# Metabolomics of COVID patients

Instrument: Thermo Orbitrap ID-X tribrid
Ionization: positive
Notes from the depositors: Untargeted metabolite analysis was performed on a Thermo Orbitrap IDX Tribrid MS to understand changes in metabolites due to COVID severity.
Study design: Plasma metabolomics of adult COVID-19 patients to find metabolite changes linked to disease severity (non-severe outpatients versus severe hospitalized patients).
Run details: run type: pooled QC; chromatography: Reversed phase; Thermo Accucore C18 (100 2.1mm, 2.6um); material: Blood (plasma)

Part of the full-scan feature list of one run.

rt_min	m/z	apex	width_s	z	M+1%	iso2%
3.94	317.056	2.9e5	35	-	-	-
3.94	256.075	2.7e5	3	-	-	-
3.94	322.096	1.7e5	4	-	-	-
3.94	177.092	1.6e5	7	-	-	-
3.95	205.082	1.2e6	81	-	-	-
3.95	219.054	9.5e5	5	-	-	-
3.95	293.108	7.7e5	28	-	-	-
3.95	110.060	6.2e5	2	-	-	-
3.95	214.119	4.3e5	5	-	-	-
3.96	79.021	4.3e5	23	-	-	-
3.96	214.090	3.0e5	23	-	-	-
3.97	223.108	1.7e5	4	-	-	-
3.98	236.023	1.6e6	5	1	11	-
3.98	174.053	1.6e6	5	1	7	-
3.98	248.095	1.1e6	4	1	8	-
3.98	497.073	2.0e5	5	-	-	-
3.98	153.068	1.9e5	3	-	-	-
3.98	228.134	1.5e5	4	-	-	-
3.99	110.060	1.4e6	4	1	7	-
3.99	108.045	5.3e5	5	-	-	-
3.99	245.063	3.7e5	8	-	-	-
3.99	302.196	3.1e5	4	-	-	-
3.99	191.082	1.9e5	6	-	-	-
4.00	197.128	4.1e5	5	1	18	-
4.01	293.088	6.4e5	6	-	-	-
4.01	201.043	4.4e5	6	-	-	-
4.01	412.117	1.7e5	6	-	-	-
4.02	81.070	2.1e5	6	-	-	-
4.03	308.171	2.8e5	6	-	-	-
4.05	134.959	5.5e5	77	-	-	-
4.05	357.008	1.7e5	30	-	-	-
4.06	102.055	1.8e6	3	-	-	-
4.07	235.085	5.7e5	17	-	-	-
4.07	101.009	3.0e5	28	-	-	-
4.07	224.128	1.9e5	5	-	-	-
4.07	129.055	1.5e5	9	-	-	-
4.08	481.132	2.9e5	5	-	-	-
4.08	305.087	2.1e5	6	-	-	-
4.08	242.068	4.1e5	5	2	24	-
4.08	84.961	2.2e5	10	-	-	-
4.08	453.162	2.0e5	5	-	-	-
4.09	121.029	1.1e6	5	1	9	-
4.09	160.133	1.0e6	5	1	8	-
4.09	196.060	3.3e5	5	-	-	-
4.09	354.012	1.9e5	37	-	-	-
4.09	142.123	1.9e5	6	-	-	-
4.10	296.149	6.7e5	5	1	20	-
4.10	367.991	3.3e5	25	-	-	-
4.12	371.020	9.6e5	45	-	-	-
4.12	293.090	5.9e5	15	-	-	-
4.12	294.096	5.2e5	19	-	-	-
4.13	177.092	1.5e5	7	-	-	-
4.14	176.074	1.0e6	12	1	11	-
4.14	288.004	8.4e5	43	-	-	-
4.14	380.095	1.6e5	5	-	-	-
4.15	160.060	1.3e6	29	-	-	-
4.15	304.175	6.7e5	5	1	13	-
4.15	219.088	5.6e5	11	-	-	-
4.15	264.628	1.9e5	4	-	-	-
4.16	113.060	1.9e5	8	-	-	-
4.16	134.997	1.9e5	19	-	-	-
4.18	347.013	6.2e5	43	-	-	-
4.18	196.097	2.4e5	4	-	-	-
4.18	237.123	2.3e5	4	-	-	-
4.18	235.103	2.1e5	6	-	-	-
4.18	247.129	1.9e5	5	-	-	-
4.20	175.031	8.9e5	42	-	-	-
4.20	276.181	7.1e5	5	1	13	-
4.20	79.021	5.0e5	44	-	-	-
4.20	238.144	3.4e5	6	-	-	-
4.21	293.108	7.2e5	27	-	-	-
4.22	244.154	1.3e6	5	1	13	-
4.22	98.984	6.4e5	10	-	-	-
4.22	344.014	4.5e5	42	-	-	-
4.22	447.972	1.6e5	27	-	-	-
4.22	350.021	1.5e5	12	-	-	-
4.23	246.170	5.0e5	6	-	-	-
4.24	102.055	1.7e6	2	-	-	-
4.24	111.044	3.1e5	4	-	-	-
4.24	231.170	2.8e5	4	-	-	-
4.24	169.047	1.7e5	4	-	-	-
4.24	123.003	1.5e5	17	-	-	-
4.25	293.088	7.7e5	22	-	-	-
4.25	253.118	2.7e5	5	-	-	-
4.25	83.049	1.4e5	6	-	-	-
4.26	126.091	5.6e5	7	-	-	-
4.26	95.086	5.0e5	6	-	-	-
4.26	155.107	3.8e5	6	-	-	-
4.26	235.102	3.3e5	28	-	-	-
4.26	101.060	2.1e5	6	-	-	-
4.26	93.070	1.6e5	3	-	-	-
4.27	207.110	9.9e5	6	-	-	-
4.27	119.086	8.6e5	13	1	10	-
4.27	109.101	3.1e5	6	-	-	-
4.27	125.107	3.0e5	4	-	-	-
4.27	304.150	2.9e5	8	-	-	-
4.27	115.076	2.1e5	4	-	-	-
4.27	179.091	1.6e5	14	-	-	-
4.28	102.055	1.7e6	2	-	-	-
4.28	137.096	5.3e5	5	-	-	-
4.28	91.054	5.0e5	8	-	-	-
4.28	95.049	1.6e5	6	-	-	-
4.29	278.030	3.2e5	8	-	-	-
4.29	106.964	2.1e5	29	-	-	-
4.29	166.528	1.9e5	6	-	-	-
4.31	265.025	2.8e5	4	-	-	-
4.31	157.084	1.8e5	3	-	-	-
4.31	370.024	1.6e5	10	-	-	-
4.31	166.985	1.4e5	11	-	-	-
4.32	312.130	1.4e6	5	1	16	-
4.32	180.088	3.9e5	4	-	-	-
4.32	202.086	2.7e5	3	-	-	-
4.32	302.196	1.4e5	3	-	-	-
4.33	130.159	1.6e6	6	1	11	-
4.33	235.086	4.8e5	7	-	-	-
4.34	304.176	3.9e5	3	-	-	-
4.34	165.040	1.6e5	6	-	-	-
4.35	205.102	8.5e5	5	-	-	-
4.35	550.099	5.9e5	7	-	-	-
4.35	143.073	4.2e5	3	-	-	-
4.35	242.094	2.2e5	4	-	-	-
4.36	189.068	8.8e5	5	-	-	-
4.36	227.079	3.7e5	6	-	-	-
4.36	426.212	3.0e5	6	-	-	-
4.36	142.065	2.8e5	5	-	-	-
4.36	155.154	2.5e5	19	-	-	-
4.37	409.187	1.3e6	4	1	28	-
4.37	130.065	1.1e6	6	-	-	-
4.37	117.057	3.8e5	4	-	-	-
4.37	112.076	1.4e5	5	-	-	-
4.37	206.094	1.6e6	5	1	10	-
4.37	143.073	5.1e5	3	-	-	-
4.37	289.050	2.7e5	5	-	-	-
4.37	203.082	2.7e5	6	-	-	-
4.37	221.092	2.6e5	7	-	-	-
4.37	407.171	2.5e5	4	-	-	-
4.37	551.102	2.4e5	3	-	-	-
4.38	374.207	1.7e6	4	1	20	-
4.38	170.060	9.8e5	5	1	11	-
4.38	236.128	5.5e5	6	-	-	-
4.38	247.129	4.9e5	4	-	-	-
4.38	160.076	4.1e5	6	-	-	-
4.38	115.054	2.9e5	5	-	-	-
4.38	133.084	2.7e5	4	-	-	-
4.38	173.536	2.3e5	7	-	-	-
4.38	237.087	1.9e5	3	-	-	-
4.38	314.160	1.8e5	4	-	-	-
4.38	235.107	1.6e5	8	-	-	-
4.39	492.094	2.6e5	4	-	-	-
4.39	284.149	2.1e5	4	-	-	-
4.39	157.076	1.8e5	6	-	-	-
4.40	339.228	6.6e5	4	1	24	-
4.40	270.054	2.4e5	4	-	-	-
4.41	192.099	7.8e5	3	-	-	-
4.41	367.150	6.4e5	7	1	28	-
4.41	254.070	2.7e5	4	-	-	-
4.43	207.149	8.4e5	7	1	20	-
4.43	458.192	4.4e5	4	-	-	-
4.43	467.239	1.9e5	4	-	-	-
4.44	334.186	9.1e5	12	1	15	-
4.45	158.118	6.4e5	4	-	-	-
4.45	316.154	4.8e5	4	-	-	-
4.47	375.202	6.3e5	6	1	30	-
4.47	263.139	3.0e5	5	-	-	-
4.47	112.112	1.9e5	7	-	-	-
4.48	209.038	5.0e5	4	-	-	-
4.48	118.050	3.2e5	14	-	-	-
4.48	130.052	1.6e5	4	-	-	-
4.48	98.097	8.8e5	3	1	9	-
4.48	293.107	8.0e5	11	-	-	-
4.48	273.038	5.2e5	5	-	-	-
4.48	69.034	2.2e5	4	-	-	-
4.48	425.171	1.7e5	4	-	-	-
4.48	458.109	1.6e5	4	-	-	-
4.48	259.058	1.5e5	4	-	-	-
4.49	275.139	1.6e6	3	2	39	-
4.49	363.200	9.4e5	4	1	10	-
4.49	516.115	5.6e5	5	1	24	-
4.49	209.069	5.1e5	6	-	-	-
4.49	239.088	4.1e5	4	-	-	-
4.49	501.150	3.7e5	4	-	-	-
4.49	199.091	3.4e5	4	-	-	-
4.49	350.207	3.0e5	4	-	-	-
4.49	199.073	2.1e5	4	-	-	-
4.49	270.041	1.8e5	6	-	-	-
4.49	200.070	1.7e5	3	-	-	-
4.49	98.060	1.5e5	6	-	-	-
4.50	294.096	5.5e5	29	-	-	-
4.50	123.044	2.8e5	6	-	-	-
4.50	195.113	2.5e5	6	-	-	-
4.50	275.034	2.2e5	3	-	-	-
4.50	194.092	1.6e5	4	-	-	-
4.51	159.076	1.1e6	22	-	-	-
4.51	273.076	2.4e5	6	-	-	-
4.51	313.148	1.9e5	6	-	-	-
4.52	254.139	1.5e6	5	1	19	-
4.52	150.128	1.1e6	6	1	17	-
4.52	99.044	2.8e5	8	-	-	-
4.52	372.023	1.5e5	5	-	-	-
4.53	113.060	1.9e5	5	-	-	-
